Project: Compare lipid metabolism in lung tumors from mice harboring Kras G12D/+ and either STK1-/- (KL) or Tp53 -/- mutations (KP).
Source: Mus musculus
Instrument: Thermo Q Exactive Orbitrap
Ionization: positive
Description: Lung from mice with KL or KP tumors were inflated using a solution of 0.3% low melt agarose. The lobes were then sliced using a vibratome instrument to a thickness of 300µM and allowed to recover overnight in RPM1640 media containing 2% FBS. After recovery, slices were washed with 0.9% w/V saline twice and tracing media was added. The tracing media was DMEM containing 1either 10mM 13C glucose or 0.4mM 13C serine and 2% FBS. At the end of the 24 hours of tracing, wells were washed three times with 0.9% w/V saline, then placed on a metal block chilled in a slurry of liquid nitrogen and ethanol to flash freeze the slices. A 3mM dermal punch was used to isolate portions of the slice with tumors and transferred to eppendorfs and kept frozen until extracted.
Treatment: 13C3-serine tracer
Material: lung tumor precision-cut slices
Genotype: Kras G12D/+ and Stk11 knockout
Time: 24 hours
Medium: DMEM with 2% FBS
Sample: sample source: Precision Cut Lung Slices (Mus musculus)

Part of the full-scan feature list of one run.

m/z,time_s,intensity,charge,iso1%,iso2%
904.832,923,3.7e6,1,61,-
901.795,923,3.5e6,-,-,-
790.694,923,2.4e6,-,-,-
661.537,923,7.5e5,1,55,-
674.608,924,2.3e6,1,51,-
700.681,924,1.4e6,-,-,-
942.754,924,1.2e6,1,72,-
946.765,924,1.1e6,-,-,-
884.736,924,6.9e5,-,-,-
664.660,925,1.1e6,1,52,-
699.678,925,2.5e6,-,-,-
966.754,926,1.3e6,1,62,-
668.618,926,1.2e6,1,51,-
955.852,926,1.0e6,1,49,-
986.912,926,1.9e6,-,-,-
858.718,926,1.2e6,-,-,-
791.698,926,1.1e6,-,-,-
681.579,926,9.1e5,1,43,-
969.765,927,1.2e6,1,76,-
789.698,927,8.2e5,-,-,-
676.624,927,6.7e6,1,48,13
787.745,927,6.5e6,1,21,-
674.642,927,3.8e6,-,-,-
636.656,927,3.3e6,-,-,-
659.597,927,2.5e6,1,48,11
1306.321,928,1.5e6,1,87,95
1444.010,928,1.3e6,1,50,-
1328.302,928,1.2e6,1,85,72
1485.405,928,1.0e6,1,74,49
1532.390,928,9.4e5,-,-,-
906.839,928,8.1e5,-,-,-
1506.383,928,7.9e5,-,-,-
1327.300,928,6.5e5,-,-,-
1304.313,928,6.2e5,1,110,-
676.648,928,5.3e6,1,42,11
675.645,928,3.3e6,-,-,-
784.733,928,1.8e6,-,-,-
713.715,928,6.3e5,1,43,-
1507.388,929,1.6e6,1,77,-
540.503,929,8.7e5,1,42,-
633.582,929,8.3e5,-,-,-
1530.382,929,8.3e5,1,125,-
756.614,929,5.2e6,1,52,-
637.659,929,1.3e6,1,25,-
1425.980,929,1.0e6,1,93,40
744.650,929,8.1e5,-,-,-
1494.026,929,5.9e5,-,-,-
1558.413,930,6.4e5,1,98,-
1443.007,930,1.5e6,-,-,-
1509.402,930,1.2e6,1,73,37
712.587,930,1.0e6,-,-,-
1484.401,930,7.9e5,-,-,-
768.708,930,6.0e5,-,-,-
878.759,931,4.8e6,-,-,-
842.723,931,3.3e6,-,-,-
946.726,931,3.2e6,1,70,25
847.757,931,1.1e6,-,-,-
845.750,931,7.2e5,-,-,-
897.695,931,6.3e5,-,-,-
696.687,931,8.6e5,-,-,-
826.689,931,6.4e5,-,-,-
883.717,931,6.4e5,1,44,-
879.762,933,3.5e6,-,-,-
823.740,933,2.9e6,-,-,-
679.679,933,2.8e6,-,-,-
908.735,933,7.9e5,1,79,-
820.729,933,2.0e6,-,-,-
860.734,933,1.1e6,1,56,-
954.761,933,7.9e5,-,-,-
900.704,934,8.1e5,1,65,-
829.746,935,4.1e6,1,35,-
827.753,935,1.4e6,-,-,-
571.472,935,8.4e5,-,-,-
678.676,935,3.8e6,-,-,-
680.682,935,3.7e6,1,44,11
846.753,935,1.1e6,-,-,-
824.743,935,1.0e6,-,-,-
900.767,935,8.5e5,-,-,-
591.571,935,6.4e5,-,-,-
833.773,935,5.8e5,-,-,-
626.608,936,1.2e6,1,45,-
697.589,936,1.0e6,-,-,-
831.767,936,1.0e6,-,-,-
901.769,936,1.0e6,-,-,-
660.614,936,8.5e5,-,-,-
609.582,936,6.9e5,-,-,-
825.746,936,1.5e6,1,59,-
1059.293,937,1.3e6,1,53,-
930.839,937,1.2e6,-,-,-
913.770,937,6.8e5,-,-,-
857.750,937,6.7e5,-,-,-
646.649,938,5.5e6,1,49,19
855.731,938,1.8e6,-,-,-
953.756,938,1.4e6,-,-,-
884.770,938,1.3e6,-,-,-
664.660,938,6.6e6,1,52,-
896.707,938,7.0e5,-,-,-
1685.466,938,6.8e5,-,-,-
966.810,938,6.0e5,-,-,-
837.736,938,6.0e5,-,-,-
886.786,939,3.0e6,-,-,-
728.634,939,1.5e6,1,66,-
1680.510,939,1.0e6,-,-,-
922.728,939,6.4e6,1,70,20
914.793,939,3.4e6,-,-,-
910.785,939,3.4e6,-,-,-
977.757,939,3.0e6,-,-,-
1705.514,939,1.9e6,-,-,-
838.748,939,7.4e5,-,-,-
1753.521,939,6.4e5,-,-,-
895.707,940,2.1e6,-,-,-
905.779,940,1.8e6,1,36,-
578.522,940,1.4e6,-,-,-
979.764,940,9.8e5,-,-,-
768.649,940,8.3e5,-,-,-
993.730,940,7.3e5,-,-,-
622.650,940,6.9e5,-,-,-
913.797,940,6.5e5,-,-,-
811.605,940,6.0e5,-,-,-
742.650,940,3.7e6,1,68,-
932.847,940,9.5e5,-,-,-
888.793,940,7.2e5,1,51,-
719.578,940,6.7e5,-,-,-
856.747,941,2.0e6,-,-,-
688.587,942,6.1e5,-,-,-
732.613,942,4.1e6,1,48,15
1732.462,942,2.6e6,-,-,-
1706.516,942,9.9e5,-,-,-
894.703,943,5.1e6,-,-,-
1728.510,943,3.9e6,1,61,27
1704.511,943,3.4e6,-,-,-
885.774,943,9.4e5,-,-,-
931.841,944,1.4e6,-,-,-
965.810,944,1.2e6,1,48,-
695.638,944,7.5e5,-,-,-
863.755,944,6.6e5,-,-,-
782.629,944,6.0e5,-,-,-
577.519,944,3.0e6,-,-,-
887.789,944,2.0e6,-,-,-
945.830,944,7.4e5,-,-,-
789.547,944,6.1e5,-,-,-
812.735,945,9.4e5,1,75,-
855.744,945,2.1e6,-,-,-
916.795,945,1.6e6,-,-,-
951.811,945,1.1e6,-,-,-
834.718,945,1.1e6,1,67,-
811.670,945,9.2e5,-,-,-
799.680,945,8.4e5,1,53,-
1002.760,945,7.6e5,-,-,-
762.601,945,6.9e5,-,-,-
862.749,945,6.7e5,-,-,-
902.780,946,5.7e6,1,68,-
599.503,946,4.7e6,-,-,-
929.747,946,4.6e6,-,-,-
898.727,946,4.1e6,1,69,22
1727.507,946,3.9e6,-,-,-
928.833,946,3.6e6,1,62,-
1733.465,946,3.1e6,1,62,31
978.761,946,2.4e6,-,-,-
1451.996,946,2.4e6,1,79,37
1471.029,946,1.8e6,1,31,-
601.520,946,1.7e6,1,53,-
1019.779,946,9.9e5,-,-,-
1016.771,946,9.5e5,-,-,-
602.623,946,8.7e5,-,-,-
885.737,946,6.3e5,-,-,-
933.849,947,6.1e5,-,-,-
1469.021,947,2.4e6,1,101,-
600.507,947,2.0e6,-,-,-
1473.977,947,1.5e6,1,76,59
1020.783,947,6.6e5,-,-,-
1782.479,948,1.1e6,1,119,85
944.826,948,1.1e6,-,-,-
796.720,948,5.8e5,-,-,-
915.795,948,2.4e6,-,-,-
786.600,948,8.8e5,-,-,-
896.706,948,7.1e5,-,-,-
910.750,948,6.8e5,-,-,-
1777.523,949,1.2e6,1,120,-
1001.755,949,9.5e5,-,-,-
670.598,949,6.5e5,-,-,-
917.800,949,6.0e5,-,-,-
952.794,949,1.7e6,1,62,-
905.758,949,7.3e5,-,-,-
708.613,950,5.5e6,1,51,16
845.734,950,3.5e6,-,-,-
1779.529,950,1.0e6,1,43,-
810.718,951,1.0e6,-,-,-
936.765,951,9.4e5,-,-,-
846.737,952,1.9e6,1,51,-
1710.468,952,1.6e6,-,-,-
860.735,952,1.5e6,-,-,-
964.807,952,1.4e6,-,-,-
864.766,952,1.2e6,-,-,-
930.750,952,9.4e5,-,-,-
837.811,952,1.7e6,-,-,-
714.603,952,1.3e6,1,56,-
947.767,952,1.3e6,-,-,-
841.729,952,9.3e5,-,-,-
824.655,953,2.4e6,1,60,18
960.802,953,8.5e5,-,-,-
815.555,953,7.5e5,-,-,-
943.714,953,3.9e6,1,57,23
842.723,953,2.4e6,-,-,-
1708.463,953,1.7e6,-,-,-
759.632,953,1.1e6,-,-,-
861.738,953,7.9e5,-,-,-
782.751,953,7.0e5,-,-,-
762.601,953,5.9e5,-,-,-
830.762,955,7.8e5,-,-,-
758.629,955,1.9e6,-,-,-
1709.465,956,2.4e6,-,-,-
744.650,956,9.1e5,1,67,-
1759.480,956,8.1e5,-,-,-
718.574,956,8.1e5,1,53,-
838.814,956,6.3e5,-,-,-
1703.507,956,2.7e6,-,-,-
750.712,956,1.4e6,1,63,-
889.831,956,1.2e6,-,-,-
960.764,956,9.9e5,-,-,-
763.718,956,6.7e5,-,-,-
780.743,957,3.6e6,1,59,-
887.752,957,7.2e5,-,-,-
1711.472,957,7.1e5,-,-,-
942.754,957,3.1e6,1,71,37
1760.485,957,6.0e5,1,51,-
892.775,957,5.9e5,-,-,-
887.825,958,1.9e6,-,-,-
912.764,958,1.6e6,-,-,-
945.763,958,3.3e6,-,-,-
1758.478,958,8.2e5,-,-,-
768.707,958,6.4e5,-,-,-
535.508,958,6.2e5,-,-,-
720.650,959,2.2e6,1,50,-
804.743,959,1.4e6,1,63,21
1753.523,959,9.9e5,1,82,61
910.859,959,6.0e5,-,-,-
886.821,959,3.0e6,-,-,-
834.719,959,1.7e6,1,59,-
913.769,959,1.1e6,-,-,-
537.524,959,9.5e5,-,-,-
518.369,959,8.6e5,1,28,-
888.792,959,7.2e5,-,-,-
836.807,960,2.7e6,-,-,-
946.767,960,2.5e6,-,-,-
680.634,960,9.6e5,-,-,-
685.613,960,7.7e5,1,52,-
793.613,960,6.9e5,-,-,-
509.493,961,3.4e6,-,-,-
547.472,961,6.3e5,-,-,-
794.665,961,6.5e5,-,-,-
563.540,962,8.1e5,-,-,-
859.713,962,4.3e6,1,75,20
837.735,962,2.8e6,1,48,20
862.785,962,2.4e6,-,-,-
897.758,962,2.3e6,-,-,-
920.828,962,1.5e6,1,76,-
888.828,962,9.1e5,-,-,-
829.762,962,7.7e5,-,-,-
875.687,962,7.5e5,-,-,-
1495.037,962,7.3e5,1,96,-
959.883,962,6.2e5,-,-,-
832.716,962,6.1e5,-,-,-
992.770,963,2.9e6,-,-,-
870.743,963,1.9e6,-,-,-
666.676,963,1.9e6,-,-,-
734.629,963,1.6e6,1,47,-
899.764,963,7.8e5,1,82,63
1478.012,963,5.8e5,1,99,-
728.634,963,1.2e6,1,70,-
510.496,964,1.4e6,-,-,-
876.800,964,8.6e5,-,-,-
609.524,964,7.4e5,-,-,-
839.817,964,6.3e5,-,-,-
668.682,964,1.7e6,-,-,-
667.679,964,1.4e6,-,-,-
861.771,964,1.3e6,-,-,-
992.900,964,5.9e5,-,-,-
1686.466,965,4.7e6,1,48,-
577.509,965,1.5e6,-,-,-
994.777,965,9.6e5,-,-,-
911.684,965,9.1e5,-,-,-
937.768,965,6.2e5,-,-,-
880.788,966,1.6e6,-,-,-
961.768,966,7.1e5,-,-,-
699.595,966,2.6e6,1,38,-
1690.453,966,6.0e5,1,103,-
838.560,966,5.9e5,-,-,-
744.592,967,4.8e6,1,47,16
727.566,967,3.5e6,1,53,24
716.618,967,7.2e5,-,-,-
935.731,967,6.7e5,-,-,-
995.330,967,7.1e5,1,78,-
868.738,968,7.3e6,1,58,-
993.773,968,2.4e6,-,-,-
831.745,968,6.8e5,-,-,-
1700.436,968,5.8e5,1,102,-
994.331,968,5.8e5,-,-,-
891.795,968,3.0e6,1,59,-
853.783,968,1.5e6,-,-,-
872.707,968,8.6e5,-,-,-
910.750,968,8.5e5,1,55,-
1688.475,968,7.9e5,-,-,-
811.669,968,7.0e5,-,-,-
872.753,969,3.6e6,-,-,-
836.736,969,1.5e6,-,-,-
930.847,969,5.9e5,-,-,-
860.768,970,1.6e6,-,-,-
888.765,971,1.8e6,1,47,-
863.788,971,1.4e6,-,-,-
812.734,971,9.1e5,1,60,-
890.792,971,4.1e6,-,-,-
904.832,971,2.1e6,1,77,-
879.784,972,4.7e6,-,-,-
893.800,972,9.3e5,-,-,-
889.796,973,7.7e5,-,-,-
860.734,973,7.3e5,-,-,-
680.682,973,3.5e6,1,31,-
700.657,973,7.0e5,1,59,-
909.851,974,1.1e6,-,-,-
622.649,974,1.0e6,1,65,-
983.875,974,6.5e5,-,-,-
770.666,974,5.9e5,-,-,-
679.679,975,5.4e6,-,-,-
810.755,975,1.6e6,1,52,27
923.710,975,7.5e5,-,-,-
861.737,975,6.0e5,-,-,-
570.524,975,2.3e6,-,-,-
915.838,975,7.0e5,-,-,-
933.731,976,1.7e6,1,79,-
926.719,977,8.0e5,-,-,-
1445.022,977,6.4e5,1,80,-
1734.478,977,1.3e6,1,113,66
553.498,977,1.2e6,1,34,-
571.528,978,1.1e6,1,25,-
1427.995,978,6.3e5,1,72,-
930.781,978,4.3e6,1,26,-
995.780,978,3.9e6,1,64,-
864.764,978,1.4e6,1,62,-
908.846,978,1.3e6,-,-,-
1729.522,978,1.2e6,-,-,-
886.749,978,1.1e6,-,-,-
838.777,978,6.1e5,-,-,-
911.824,979,4.1e6,1,46,-
1730.526,979,2.0e6,1,46,-
630.618,980,1.1e6,1,54,-
997.786,980,9.5e5,-,-,-
910.821,981,5.9e6,-,-,-
920.758,981,2.5e6,-,-,-
914.833,981,1.0e6,-,-,-
597.488,981,8.5e5,-,-,-
671.503,981,8.0e5,-,-,-
943.758,982,2.5e6,1,48,-
625.519,982,1.4e6,-,-,-
746.665,982,1.0e6,1,57,27
945.764,982,6.3e6,1,70,26
922.768,982,4.6e6,-,-,-
853.767,982,1.3e6,-,-,-
851.761,982,1.0e6,-,-,-
565.555,982,7.0e5,-,-,-
827.712,982,6.0e5,-,-,-
910.785,983,4.8e6,1,66,-
913.832,983,1.8e6,-,-,-
852.703,983,1.1e6,-,-,-
857.784,983,9.2e5,1,67,63
942.754,983,3.6e6,-,-,-
906.847,983,9.0e5,-,-,-
937.805,983,7.9e5,-,-,-
915.778,983,7.7e5,-,-,-
810.736,983,7.4e5,-,-,-
712.602,983,5.8e5,-,-,-
874.727,984,5.3e6,1,61,19
838.751,984,1.0e6,1,56,-
589.516,984,1.2e6,1,50,-
1000.824,985,1.3e6,-,-,-
852.765,985,1.0e6,-,-,-
807.726,985,7.9e5,-,-,-
978.812,985,8.4e5,-,-,-
626.522,985,6.8e5,-,-,-
809.733,986,1.3e6,-,-,-
800.814,986,9.5e5,-,-,-
1048.833,986,6.3e5,-,-,-
850.759,986,7.8e5,-,-,-
1456.018,986,6.9e5,-,-,-
806.723,988,1.2e6,-,-,-
990.823,988,7.4e5,-,-,-
779.744,988,4.7e6,1,69,-
969.731,988,1.6e6,-,-,-
942.812,988,1.5e6,-,-,-
1475.994,988,6.5e5,1,96,-
953.756,989,6.5e6,1,67,26
684.613,989,4.0e6,1,54,-
791.785,989,2.6e6,-,-,-
921.721,989,1.9e6,-,-,-
862.750,989,1.8e6,-,-,-
1780.542,989,1.6e6,1,77,28
1454.011,989,1.2e6,1,70,-
798.808,989,1.0e6,-,-,-
998.817,989,4.7e6,-,-,-
1471.038,989,1.1e6,1,103,-
